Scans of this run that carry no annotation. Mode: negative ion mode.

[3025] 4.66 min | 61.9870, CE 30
(61.9870 : 1000)

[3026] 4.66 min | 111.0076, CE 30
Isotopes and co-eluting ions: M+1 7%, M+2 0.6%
(55.0176 : 288), (83.0126 : 1000), (111.0076 : 216)

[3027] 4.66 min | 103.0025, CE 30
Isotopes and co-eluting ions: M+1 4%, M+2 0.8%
(59.0125 : 1000), (103.0024 : 46)

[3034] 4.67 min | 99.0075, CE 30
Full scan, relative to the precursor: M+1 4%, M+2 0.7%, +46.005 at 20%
(53.0019 : 41), (71.0125 : 1000), (99.0075 : 106)

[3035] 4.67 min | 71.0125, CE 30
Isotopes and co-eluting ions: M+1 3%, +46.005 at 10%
(53.0019 : 114), (68.9969 : 39), (71.0126 : 1000)

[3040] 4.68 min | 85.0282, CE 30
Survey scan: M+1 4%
(55.0176 : 1000), (57.0334 : 486), (74.2529 : 72), (85.0283 : 315)

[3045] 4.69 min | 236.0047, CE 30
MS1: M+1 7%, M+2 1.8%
(61.9870 : 1000), (142.9977 : 100)

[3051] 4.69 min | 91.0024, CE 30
(59.6053 : 857), (61.7543 : 976), (64.2020 : 866), (71.6203 : 860), (87.7350 : 1000)

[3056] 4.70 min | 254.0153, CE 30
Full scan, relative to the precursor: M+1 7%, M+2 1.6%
(61.9870 : 1000)

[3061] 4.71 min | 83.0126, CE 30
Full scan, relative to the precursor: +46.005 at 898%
(55.0176 : 756), (71.0126 : 27), (83.0126 : 1000)

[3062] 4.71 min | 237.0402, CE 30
(61.9870 : 283), (99.0075 : 25), (112.9870 : 43), (134.0363 : 718), (137.0234 : 110), (144.0012 : 27), (149.0598 : 273), (178.0264 : 751), (193.0502 : 263), (222.0167 : 177), (237.0404 : 1000)

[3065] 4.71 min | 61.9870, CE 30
(61.9870 : 1000)

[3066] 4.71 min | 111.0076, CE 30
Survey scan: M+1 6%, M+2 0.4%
(55.0176 : 325), (83.0126 : 1000), (111.0077 : 203)

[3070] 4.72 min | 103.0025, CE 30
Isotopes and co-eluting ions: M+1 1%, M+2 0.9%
(59.0125 : 1000), (103.0024 : 53)

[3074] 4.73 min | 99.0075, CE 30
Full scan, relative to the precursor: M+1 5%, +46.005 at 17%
(53.0020 : 44), (71.0126 : 1000), (99.0077 : 96)

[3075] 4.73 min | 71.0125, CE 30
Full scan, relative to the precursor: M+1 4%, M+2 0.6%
(53.0019 : 115), (68.9969 : 35), (71.0125 : 1000)

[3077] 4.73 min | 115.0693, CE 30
(59.0125 : 34), (71.0126 : 14), (87.0074 : 52), (115.0693 : 1000)

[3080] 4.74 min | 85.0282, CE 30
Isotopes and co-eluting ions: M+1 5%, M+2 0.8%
(55.0176 : 1000), (57.0332 : 575), (71.0125 : 73), (81.9961 : 60), (85.0282 : 382)

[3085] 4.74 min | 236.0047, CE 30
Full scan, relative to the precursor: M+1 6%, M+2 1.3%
(61.9870 : 1000), (142.9977 : 108)

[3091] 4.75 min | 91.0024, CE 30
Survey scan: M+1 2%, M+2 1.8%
(63.7449 : 860), (76.6248 : 859), (78.5245 : 1000)

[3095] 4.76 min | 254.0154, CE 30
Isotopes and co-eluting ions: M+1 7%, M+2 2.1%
(61.9870 : 1000)

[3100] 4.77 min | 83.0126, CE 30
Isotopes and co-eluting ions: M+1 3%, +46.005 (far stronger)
(55.0176 : 778), (59.1069 : 35), (62.7484 : 38), (71.0126 : 53), (83.0126 : 1000)

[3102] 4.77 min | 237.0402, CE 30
(61.9870 : 438), (99.0072 : 28), (121.0282 : 31), (134.0363 : 524), (137.0237 : 75), (144.0011 : 39), (149.0598 : 229), (178.0265 : 603), (193.0500 : 227), (222.0171 : 135), (237.0404 : 1000)

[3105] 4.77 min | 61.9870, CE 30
(61.9870 : 1000)

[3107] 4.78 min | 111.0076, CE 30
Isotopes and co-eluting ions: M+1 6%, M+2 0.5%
(55.0176 : 256), (83.0126 : 1000), (111.0076 : 216)

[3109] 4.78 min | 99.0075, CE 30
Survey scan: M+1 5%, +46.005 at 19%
(53.0022 : 46), (71.0125 : 1000), (99.0075 : 120)

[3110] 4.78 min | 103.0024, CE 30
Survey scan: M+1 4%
(59.0125 : 1000), (103.0026 : 53)

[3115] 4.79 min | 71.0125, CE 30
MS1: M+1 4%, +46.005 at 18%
(53.0020 : 105), (68.9969 : 38), (71.0125 : 1000)

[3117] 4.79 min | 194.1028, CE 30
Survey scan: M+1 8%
(53.9216 : 701), (63.8857 : 956), (76.1046 : 667), (79.9568 : 706), (150.0555 : 1000), (158.8459 : 941)

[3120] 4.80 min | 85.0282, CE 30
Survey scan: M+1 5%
(55.0176 : 1000), (57.0332 : 723), (70.5728 : 83), (85.0283 : 379)

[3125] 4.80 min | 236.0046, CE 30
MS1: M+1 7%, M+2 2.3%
(61.9870 : 1000), (142.9976 : 104)

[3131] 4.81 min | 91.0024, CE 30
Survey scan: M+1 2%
(91.0292 : 1000)

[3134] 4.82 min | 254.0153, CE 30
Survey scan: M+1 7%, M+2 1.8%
(61.9870 : 1000)

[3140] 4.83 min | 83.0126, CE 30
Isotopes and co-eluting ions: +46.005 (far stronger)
(55.0177 : 737), (56.8018 : 38), (63.1290 : 39), (83.0127 : 1000)

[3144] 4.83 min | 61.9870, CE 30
(61.9870 : 1000)

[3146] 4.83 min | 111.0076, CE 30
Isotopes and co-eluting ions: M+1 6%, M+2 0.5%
(55.0176 : 298), (83.0126 : 1000), (111.0077 : 183)

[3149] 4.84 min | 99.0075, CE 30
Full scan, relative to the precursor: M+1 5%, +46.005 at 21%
(53.0021 : 41), (71.0125 : 1000), (99.0077 : 129)

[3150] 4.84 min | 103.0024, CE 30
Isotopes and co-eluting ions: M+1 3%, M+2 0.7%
(59.0125 : 1000), (103.0029 : 74)

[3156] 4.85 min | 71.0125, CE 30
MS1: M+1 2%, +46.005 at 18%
(53.0019 : 107), (68.9969 : 40), (71.0125 : 1000)

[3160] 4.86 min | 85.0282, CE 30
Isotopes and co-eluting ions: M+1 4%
(55.0176 : 1000), (56.9106 : 111), (57.0307 : 100), (57.0331 : 727), (85.0284 : 461)

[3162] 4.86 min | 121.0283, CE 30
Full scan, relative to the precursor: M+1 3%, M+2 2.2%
(60.5785 : 33), (72.1280 : 38), (73.0723 : 36), (82.9018 : 36), (121.0285 : 1000)

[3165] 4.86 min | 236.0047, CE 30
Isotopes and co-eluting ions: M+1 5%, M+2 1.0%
(61.9870 : 1000), (142.9977 : 105)

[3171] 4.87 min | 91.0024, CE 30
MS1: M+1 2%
(62.2756 : 997), (64.8615 : 1000), (74.7452 : 988), (76.6428 : 906)

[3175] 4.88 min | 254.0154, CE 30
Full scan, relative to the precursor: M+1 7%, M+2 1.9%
(61.9870 : 1000)

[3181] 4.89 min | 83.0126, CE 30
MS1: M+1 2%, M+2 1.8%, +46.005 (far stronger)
(55.0176 : 821), (69.8680 : 51), (70.4381 : 46), (83.0126 : 1000)

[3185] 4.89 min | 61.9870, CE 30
(61.9870 : 1000)

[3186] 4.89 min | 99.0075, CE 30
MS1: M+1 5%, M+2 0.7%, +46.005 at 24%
(53.0019 : 49), (71.0125 : 1000), (99.0076 : 122)

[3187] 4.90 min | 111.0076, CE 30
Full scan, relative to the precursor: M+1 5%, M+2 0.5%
(55.0176 : 278), (83.0126 : 1000), (111.0077 : 162)

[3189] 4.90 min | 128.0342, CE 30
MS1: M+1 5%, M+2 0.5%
(82.0287 : 12), (128.0342 : 1000)

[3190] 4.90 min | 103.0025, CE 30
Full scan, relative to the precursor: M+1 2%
(59.0125 : 1000)

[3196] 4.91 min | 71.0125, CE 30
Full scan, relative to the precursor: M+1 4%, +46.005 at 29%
(53.0020 : 106), (68.9968 : 37), (71.0125 : 1000)

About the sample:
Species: Arabidopsis thaliana
Acquired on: Thermo Q Exactive HF hybrid Orbitrap
Preparation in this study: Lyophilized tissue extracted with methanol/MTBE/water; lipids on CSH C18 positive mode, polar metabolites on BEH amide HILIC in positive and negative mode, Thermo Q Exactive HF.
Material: plant tissue
Method: HILIC amide, negative mode
Dataset: Arabidopsis Nit1 knockout metabolomics
